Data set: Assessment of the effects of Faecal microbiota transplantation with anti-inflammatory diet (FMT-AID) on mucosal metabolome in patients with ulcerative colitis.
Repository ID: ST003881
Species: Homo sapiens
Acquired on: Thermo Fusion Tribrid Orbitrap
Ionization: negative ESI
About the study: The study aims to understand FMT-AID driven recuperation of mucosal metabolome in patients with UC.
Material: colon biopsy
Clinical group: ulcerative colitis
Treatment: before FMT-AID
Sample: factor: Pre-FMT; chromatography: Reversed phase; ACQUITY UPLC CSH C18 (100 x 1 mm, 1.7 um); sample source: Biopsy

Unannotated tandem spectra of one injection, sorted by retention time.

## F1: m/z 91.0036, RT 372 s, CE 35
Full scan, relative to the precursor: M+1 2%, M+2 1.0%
50.8475; 79.8 / 53.1469; 83.4 / 63.7620; 94.4 / 78.3791; 100.0

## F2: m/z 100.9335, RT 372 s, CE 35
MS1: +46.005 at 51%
59.0853; 85.9 / 62.5942; 94.1 / 69.7974; 100.0 / 70.9991; 90.9
85.4225; 84.2 / 97.3712; 93.4

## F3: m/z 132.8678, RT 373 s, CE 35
96.9689; 5.4 / 99.9253; 15.8 / 100.9330; 63.1 / 102.9313; 16.5
102.9371; 5.0 / 115.0030; 3.4 / 115.9199; 100.0 / 132.8671; 60.0

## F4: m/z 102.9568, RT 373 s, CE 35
56.2661; 99.3 / 56.9579; 86.7 / 57.1273; 96.0 / 67.4779; 83.3
75.6853; 97.0 / 91.3417; 100.0

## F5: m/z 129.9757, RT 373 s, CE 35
61.9878; 100.0 / 63.8989; 8.6 / 82.0204; 7.2 / 88.0396; 10.2
97.9306; 7.1 / 100.0167; 6.1 / 116.9216; 6.8

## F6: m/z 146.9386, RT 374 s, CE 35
61.9878; 100.0 / 84.9303; 4.1 / 89.0238; 2.8 / 91.0887; 2.5
100.9250; 3.9 / 102.9313; 19.0

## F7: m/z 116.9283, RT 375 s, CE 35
99.9252; 100.0 / 100.9254; 3.9 / 116.9278; 89.8

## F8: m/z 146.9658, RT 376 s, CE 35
61.9878; 100.0 / 100.9253; 4.8 / 100.9329; 4.1 / 102.9315; 18.9
102.9373; 3.9 / 102.9477; 2.6 / 146.9645; 4.0

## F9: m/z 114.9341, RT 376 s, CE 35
82.9620; 7.9 / 97.9307; 100.0 / 105.9338; 7.6 / 114.9333; 91.5

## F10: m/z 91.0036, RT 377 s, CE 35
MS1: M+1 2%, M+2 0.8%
54.2846; 100.0 / 60.2823; 93.6 / 61.5297; 92.4 / 71.8900; 97.6

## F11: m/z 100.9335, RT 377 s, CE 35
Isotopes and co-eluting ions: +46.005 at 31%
52.6500; 92.0 / 57.2802; 100.0 / 63.6108; 85.0 / 80.3910; 88.5

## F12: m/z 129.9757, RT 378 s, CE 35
55.6451; 5.0 / 61.9878; 100.0 / 71.3668; 5.9 / 83.6146; 5.8
85.6394; 5.4 / 88.0398; 15.3 / 91.2096; 6.1 / 92.6032; 5.7

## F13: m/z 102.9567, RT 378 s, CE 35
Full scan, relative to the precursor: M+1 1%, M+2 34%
58.2877; 78.2 / 71.5899; 77.8 / 77.4079; 80.3 / 90.3388; 86.8
90.4938; 81.3 / 91.2925; 85.9 / 91.2957; 82.5 / 96.1174; 100.0

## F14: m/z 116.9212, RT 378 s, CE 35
99.9251; 100.0 / 100.9253; 3.7

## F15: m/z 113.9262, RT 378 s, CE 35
65.0037; 17.5 / 97.9308; 100.0 / 104.9327; 18.5 / 113.9254; 59.3

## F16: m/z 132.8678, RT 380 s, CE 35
78.9586; 4.6 / 79.8945; 3.1 / 87.9758; 3.6 / 95.9463; 3.2
96.9688; 8.2 / 99.9252; 17.4 / 100.9330; 63.2 / 102.9313; 15.0
102.9370; 4.5 / 103.8763; 3.0 / 110.9615; 3.3 / 115.0027; 3.6
115.9200; 100.0 / 132.8671; 53.2

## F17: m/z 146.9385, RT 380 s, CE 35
56.0741; 2.6 / 61.9878; 100.0 / 62.9922; 2.3 / 89.0239; 4.4
100.9254; 4.9 / 102.9313; 17.8 / 102.9374; 3.7 / 102.9479; 2.4

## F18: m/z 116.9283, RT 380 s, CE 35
99.9251; 100.0 / 100.9253; 4.0 / 116.9278; 92.3

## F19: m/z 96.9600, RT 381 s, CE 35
78.9585; 41.8 / 79.9567; 37.4 / 96.9595; 100.0

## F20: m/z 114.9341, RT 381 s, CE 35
52.6444; 7.7 / 59.1073; 11.4 / 63.3615; 9.1 / 68.3240; 8.1
78.5734; 9.3 / 81.3241; 9.3 / 83.7213; 8.5 / 87.5557; 9.1
90.5878; 7.8 / 95.3537; 8.1 / 96.8409; 8.5 / 97.9306; 100.0
114.9333; 95.1

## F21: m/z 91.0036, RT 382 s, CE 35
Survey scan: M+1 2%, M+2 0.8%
50.4434; 94.4 / 55.2332; 98.4 / 55.4473; 86.3 / 55.5376; 91.4
56.2003; 82.0 / 58.0684; 79.6 / 63.9342; 78.1 / 65.1531; 90.4
77.1213; 100.0 / 82.3110; 87.1

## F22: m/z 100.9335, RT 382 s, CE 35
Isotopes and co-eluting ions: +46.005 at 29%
50.7342; 90.6 / 55.4888; 99.8 / 83.2206; 78.4 / 83.6029; 86.0
84.7910; 95.1 / 85.6973; 100.0 / 86.5071; 85.2 / 100.9332; 87.1

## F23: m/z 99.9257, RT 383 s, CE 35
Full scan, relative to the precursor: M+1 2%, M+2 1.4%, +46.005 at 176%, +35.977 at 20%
50.7706; 7.4 / 52.6742; 7.1 / 64.7459; 8.3 / 79.6110; 8.5
82.2386; 9.6 / 99.9251; 100.0

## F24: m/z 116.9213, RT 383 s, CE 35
99.9251; 100.0 / 100.9252; 3.7

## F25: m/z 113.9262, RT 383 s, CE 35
54.6421; 26.3 / 64.1042; 27.3 / 76.4396; 25.1 / 77.9283; 24.7
78.7774; 29.2 / 94.2743; 22.9 / 97.9306; 89.6 / 106.3582; 25.0
113.9254; 100.0

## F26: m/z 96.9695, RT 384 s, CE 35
78.9585; 99.7 / 79.9568; 100.0

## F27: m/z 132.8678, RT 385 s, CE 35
62.9360; 3.3 / 75.0081; 3.1 / 78.9584; 4.3 / 96.9690; 6.6
99.9252; 16.4 / 100.9330; 61.4 / 102.9314; 14.5 / 115.9200; 100.0
132.8670; 50.1

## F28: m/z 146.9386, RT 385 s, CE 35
61.9878; 100.0 / 84.9302; 3.9 / 89.0237; 3.2 / 99.9250; 3.0
100.9329; 3.5 / 102.9313; 18.0 / 102.9372; 3.4 / 102.9479; 2.9
111.9299; 2.2 / 118.9647; 2.3

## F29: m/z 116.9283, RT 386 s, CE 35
99.9251; 100.0 / 100.9253; 4.3 / 116.9278; 94.7

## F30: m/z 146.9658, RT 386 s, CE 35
61.9878; 100.0 / 63.9531; 2.2 / 89.0237; 3.4 / 92.9291; 2.2
100.9253; 5.4 / 102.9313; 18.5 / 102.9371; 5.2 / 102.9482; 3.1
146.9650; 5.2

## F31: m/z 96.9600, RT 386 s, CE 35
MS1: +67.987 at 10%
78.9585; 40.7 / 79.9568; 38.8 / 96.9595; 100.0

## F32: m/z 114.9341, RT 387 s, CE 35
52.0776; 6.4 / 65.0306; 6.8 / 97.9307; 100.0 / 114.9333; 99.9

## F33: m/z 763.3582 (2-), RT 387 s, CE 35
50.8132; 8.3 / 82.8130; 8.3 / 92.2474; 8.7 / 128.0344; 32.4
173.4652; 57.0 / 189.0770; 8.3 / 198.1233; 9.1 / 208.9393; 9.0
209.6987; 8.6 / 284.1349; 12.0 / 349.3836; 8.7 / 415.1043; 8.8
426.8633; 8.7 / 528.2276; 11.4 / 763.3532; 100.0 / 847.9274; 8.5
969.9720; 8.8 / 1019.8873; 8.3

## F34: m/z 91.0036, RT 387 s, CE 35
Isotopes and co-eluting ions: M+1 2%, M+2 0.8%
52.0572; 100.0 / 58.0842; 83.3 / 78.9207; 98.1 / 87.0360; 77.2

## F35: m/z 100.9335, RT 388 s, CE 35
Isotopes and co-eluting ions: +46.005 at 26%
52.3195; 74.1 / 52.6508; 71.5 / 61.7532; 69.3 / 63.6579; 83.1
71.4855; 83.6 / 73.2510; 92.1 / 87.2446; 80.8 / 88.2927; 100.0
91.6019; 73.8 / 97.7408; 93.6 / 97.8561; 74.4

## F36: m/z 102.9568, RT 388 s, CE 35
62.1723; 100.0 / 66.2627; 99.2 / 85.8094; 97.2 / 93.1653; 90.7
95.0366; 92.3

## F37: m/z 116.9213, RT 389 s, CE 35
99.9251; 100.0 / 100.9254; 3.9

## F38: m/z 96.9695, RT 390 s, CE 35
78.9585; 100.0 / 79.9567; 89.6

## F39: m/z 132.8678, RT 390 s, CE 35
59.0710; 3.0 / 78.9583; 3.0 / 96.9687; 4.9 / 99.9252; 17.0
100.9330; 55.1 / 102.0698; 2.7 / 102.9312; 10.1 / 115.9199; 100.0
132.8670; 56.2

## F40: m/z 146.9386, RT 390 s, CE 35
55.9616; 2.9 / 58.0150; 2.3 / 61.9878; 100.0 / 78.1114; 2.4
89.0238; 5.1 / 93.8780; 2.8 / 100.9253; 2.8 / 100.9326; 3.3
102.9313; 22.2 / 102.9371; 3.7 / 102.9479; 3.4 / 119.1342; 2.4

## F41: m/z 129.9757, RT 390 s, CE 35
52.7638; 5.5 / 54.7600; 6.9 / 55.2335; 5.6 / 55.4332; 5.6
61.9878; 100.0 / 66.7126; 5.4 / 69.5263; 6.9 / 76.2032; 5.9
83.7515; 6.4 / 88.0397; 13.0 / 97.9305; 8.0

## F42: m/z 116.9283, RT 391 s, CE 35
99.9252; 100.0 / 100.9254; 3.7 / 116.9277; 89.6

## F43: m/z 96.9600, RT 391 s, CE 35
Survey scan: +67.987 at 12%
78.9584; 39.0 / 79.9568; 33.8 / 96.9594; 100.0

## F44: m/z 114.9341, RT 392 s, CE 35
54.6862; 7.1 / 62.9667; 7.5 / 73.5972; 8.6 / 77.4508; 8.1
81.1515; 8.4 / 85.8233; 8.8 / 97.9306; 97.2 / 114.9333; 100.0

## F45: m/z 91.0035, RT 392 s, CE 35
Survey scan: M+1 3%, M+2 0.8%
67.0821; 97.8 / 68.7089; 100.0 / 74.5861; 99.3

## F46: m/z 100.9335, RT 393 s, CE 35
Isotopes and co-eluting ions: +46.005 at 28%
66.9650; 100.0 / 85.0023; 93.6

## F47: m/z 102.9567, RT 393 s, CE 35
53.7315; 78.2 / 55.1865; 81.9 / 56.3946; 85.5 / 72.5984; 100.0
73.8905; 89.2 / 75.5428; 87.6 / 85.9825; 84.0 / 91.9876; 82.4

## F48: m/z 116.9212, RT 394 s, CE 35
99.9251; 100.0 / 100.9253; 3.7

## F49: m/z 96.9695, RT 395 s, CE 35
78.9585; 100.0 / 79.9567; 90.5

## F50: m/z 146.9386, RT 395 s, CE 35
61.9878; 100.0 / 72.9636; 2.0 / 89.0236; 4.5 / 99.9249; 2.1
100.9327; 4.3 / 102.9312; 16.7 / 102.9371; 5.8 / 102.9478; 4.1

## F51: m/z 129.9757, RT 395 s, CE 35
54.2040; 5.9 / 61.9878; 100.0 / 71.4938; 5.2 / 88.0397; 14.2
97.9308; 5.7 / 99.3791; 5.8 / 118.4124; 5.2 / 125.5375; 6.0

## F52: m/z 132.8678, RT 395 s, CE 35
65.9022; 3.0 / 72.9814; 3.0 / 96.9687; 5.9 / 99.9250; 17.4
100.9330; 55.7 / 102.9312; 15.7 / 115.0029; 3.1 / 115.9200; 100.0
132.8670; 62.7

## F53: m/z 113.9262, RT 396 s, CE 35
57.6546; 16.8 / 63.3609; 18.9 / 66.4118; 16.5 / 72.8297; 18.5
97.9307; 100.0 / 113.9251; 99.9

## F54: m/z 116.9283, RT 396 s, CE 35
99.9251; 100.0 / 100.9252; 4.3 / 116.9278; 92.1

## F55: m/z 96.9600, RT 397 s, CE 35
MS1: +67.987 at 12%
78.9584; 39.9 / 79.9567; 36.6 / 96.9595; 100.0

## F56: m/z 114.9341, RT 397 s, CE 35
50.7892; 7.2 / 54.2051; 6.9 / 64.1846; 8.2 / 70.3346; 7.1
70.4885; 7.5 / 74.3064; 8.1 / 88.9947; 7.0 / 90.7842; 8.1
96.1711; 8.2 / 97.9307; 100.0 / 114.9333; 84.8

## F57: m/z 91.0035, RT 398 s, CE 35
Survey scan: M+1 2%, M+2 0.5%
55.9118; 100.0 / 58.0370; 83.9 / 59.0334; 87.3 / 78.9422; 97.6

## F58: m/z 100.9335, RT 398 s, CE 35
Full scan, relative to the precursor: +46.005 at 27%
52.8327; 90.7 / 54.3569; 89.6 / 54.6215; 91.3 / 63.8437; 100.0
69.9976; 92.7 / 83.3234; 97.8 / 95.0804; 85.6

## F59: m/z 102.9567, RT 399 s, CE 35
52.5678; 69.5 / 56.8674; 78.3 / 58.8779; 67.5 / 60.3420; 86.9
61.5067; 100.0 / 62.7375; 79.6 / 68.4659; 73.8 / 72.6244; 93.9
85.4093; 74.3

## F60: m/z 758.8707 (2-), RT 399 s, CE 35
84.3177; 3.9 / 127.0504; 6.0 / 128.0345; 60.4 / 145.0973; 19.2
167.0451; 3.8 / 173.4669; 4.5 / 212.1393; 19.2 / 256.1292; 32.0
563.2668; 3.2 / 634.8168; 3.2 / 663.3249; 14.4 / 685.3376; 5.2
691.8372; 4.4 / 734.8535; 9.7 / 736.8508; 7.8 / 743.8580; 3.0
749.8612; 2.9 / 758.8649; 100.0

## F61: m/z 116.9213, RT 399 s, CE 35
99.9251; 100.0 / 100.9254; 3.5

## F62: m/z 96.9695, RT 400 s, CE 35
78.9584; 100.0 / 79.9567; 88.0

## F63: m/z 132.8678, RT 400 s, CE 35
78.9585; 4.7 / 96.9688; 2.7 / 99.9252; 15.8 / 100.9329; 64.1
102.9314; 19.4 / 102.9367; 3.6 / 115.9200; 100.0 / 119.1520; 2.7
132.8671; 42.7

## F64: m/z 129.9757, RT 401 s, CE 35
53.9772; 4.6 / 56.3188; 5.0 / 58.6381; 4.6 / 59.3539; 4.7
61.9878; 100.0 / 65.2928; 4.4 / 65.4215; 4.5 / 66.2593; 4.8
67.2042; 5.0 / 68.7492; 4.2 / 71.5337; 5.7 / 74.1140; 4.7
88.0397; 13.1 / 97.6140; 5.3 / 102.4958; 5.0 / 105.8273; 4.7
117.1736; 5.0

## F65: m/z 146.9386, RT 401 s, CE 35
61.9878; 100.0 / 63.8911; 2.6 / 100.9252; 3.1 / 100.9332; 2.6
102.9313; 21.4 / 102.9368; 4.8

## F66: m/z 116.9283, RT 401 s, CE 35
99.9251; 100.0 / 100.9252; 4.1 / 116.9278; 88.0

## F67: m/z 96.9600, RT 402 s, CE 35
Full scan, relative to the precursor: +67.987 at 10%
78.9585; 39.1 / 79.9568; 36.1 / 96.9594; 100.0

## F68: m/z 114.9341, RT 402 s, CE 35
58.1818; 6.9 / 58.4556; 6.3 / 66.1583; 6.1 / 97.9307; 100.0
100.5953; 6.5 / 110.6567; 6.2 / 114.9334; 91.8

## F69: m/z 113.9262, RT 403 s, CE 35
51.5924; 20.3 / 52.5562; 24.0 / 54.7714; 18.4 / 63.4585; 19.3
67.1349; 19.2 / 93.2818; 20.2 / 96.2364; 24.0 / 97.9306; 86.9
105.2459; 22.3 / 113.9257; 100.0

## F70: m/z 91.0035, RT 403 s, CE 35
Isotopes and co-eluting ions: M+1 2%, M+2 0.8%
72.6625; 89.6 / 75.8931; 98.5 / 82.0219; 100.0

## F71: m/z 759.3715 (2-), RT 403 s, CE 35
124.0396; 5.3 / 127.0506; 8.9 / 128.0345; 88.4 / 129.0378; 3.9
145.0974; 23.2 / 167.0456; 3.6 / 184.1082; 4.2 / 212.1393; 19.3
256.1291; 42.0 / 257.1327; 4.1 / 663.3267; 8.4 / 663.8282; 10.1
685.3409; 3.6 / 692.3380; 4.6 / 735.3536; 3.8 / 737.3560; 3.4
750.3644; 5.1 / 759.3668; 100.0

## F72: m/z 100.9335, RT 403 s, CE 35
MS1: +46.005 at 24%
50.9677; 87.0 / 54.2780; 97.5 / 57.8317; 100.0 / 77.9342; 92.1
81.5256; 98.8 / 91.4547; 92.9

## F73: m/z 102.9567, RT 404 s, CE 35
54.7722; 100.0 / 60.5832; 87.9 / 62.0551; 81.1 / 63.4935; 87.4
67.5708; 85.7 / 79.1153; 91.1 / 91.1731; 79.4

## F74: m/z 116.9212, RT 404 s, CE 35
99.9251; 100.0 / 100.9253; 4.5
